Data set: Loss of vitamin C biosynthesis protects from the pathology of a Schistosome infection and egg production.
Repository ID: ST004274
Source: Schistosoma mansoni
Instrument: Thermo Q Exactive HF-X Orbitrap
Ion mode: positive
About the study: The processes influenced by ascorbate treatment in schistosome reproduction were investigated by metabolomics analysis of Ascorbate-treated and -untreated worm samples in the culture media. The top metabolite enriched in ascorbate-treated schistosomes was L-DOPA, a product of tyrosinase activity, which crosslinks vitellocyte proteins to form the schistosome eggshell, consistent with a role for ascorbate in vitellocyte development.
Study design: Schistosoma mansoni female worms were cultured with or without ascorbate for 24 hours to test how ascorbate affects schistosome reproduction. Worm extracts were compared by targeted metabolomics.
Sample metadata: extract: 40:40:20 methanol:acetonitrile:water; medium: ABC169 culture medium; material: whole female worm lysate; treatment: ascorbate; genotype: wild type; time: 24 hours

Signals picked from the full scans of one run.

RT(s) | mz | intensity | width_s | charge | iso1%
153 | 258.279 | 5.2e7 | 22 | 1 | 10
153 | 146.980 | 8.5e6 | 6 | - | -
153 | 118.088 | 3.5e6 | 16 | - | -
158 | 123.055 | 8.1e7 | 10 | - | -
159 | 230.248 | 2.9e8 | 10 | 1 | 12
159 | 282.279 | 5.1e7 | 9 | 1 | 13
159 | 300.289 | 3.2e7 | 7 | 1 | 13
159 | 272.185 | 2.1e7 | 8 | 1 | 13
159 | 280.263 | 1.8e7 | 8 | 1 | 16
159 | 243.206 | 1.2e7 | 16 | 1 | 11
159 | 120.080 | 4.4e6 | 8 | 1 | 8
159 | 165.102 | 3.3e6 | 7 | - | -
160 | 86.096 | 1.7e7 | 3 | 1 | 5
160 | 298.273 | 1.3e7 | 7 | 1 | 17
160 | 208.154 | 8.0e6 | 7 | - | -
160 | 242.283 | 8.0e6 | 8 | 1 | 14
160 | 124.087 | 6.8e6 | 3 | - | -
160 | 399.357 | 5.1e6 | 7 | 1 | 19
160 | 572.369 | 4.1e6 | 7 | 1 | 37
160 | 578.416 | 3.8e6 | 7 | 1 | 47
160 | 296.294 | 3.0e6 | 8 | 1 | 16
160 | 395.398 | 2.8e6 | 8 | 1 | 33
161 | 524.370 | 2.4e8 | 6 | 1 | 22
161 | 131.118 | 6.6e7 | 3 | 1 | 4
161 | 522.354 | 5.8e7 | 6 | 1 | 23
161 | 371.326 | 4.0e7 | 5 | 1 | 17
161 | 550.385 | 2.6e7 | 6 | 1 | 27
161 | 268.263 | 2.6e7 | 5 | 1 | 13
161 | 544.338 | 1.3e7 | 6 | 1 | 32
161 | 548.369 | 1.0e7 | 6 | 1 | 32
161 | 508.374 | 6.4e6 | 6 | 1 | 26
161 | 480.344 | 6.0e6 | 6 | 1 | 36
161 | 546.353 | 4.9e6 | 6 | 1 | 21
161 | 1019.700 | 4.8e6 | 5 | - | -
161 | 279.169 | 4.7e6 | 5 | 1 | 16
161 | 301.284 | 4.6e6 | 5 | 1 | 21
161 | 245.185 | 4.0e6 | 6 | - | -
161 | 552.401 | 4.0e6 | 6 | 1 | 44
161 | 326.377 | 4.0e6 | 6 | - | -
161 | 866.657 | 3.5e6 | 3 | - | -
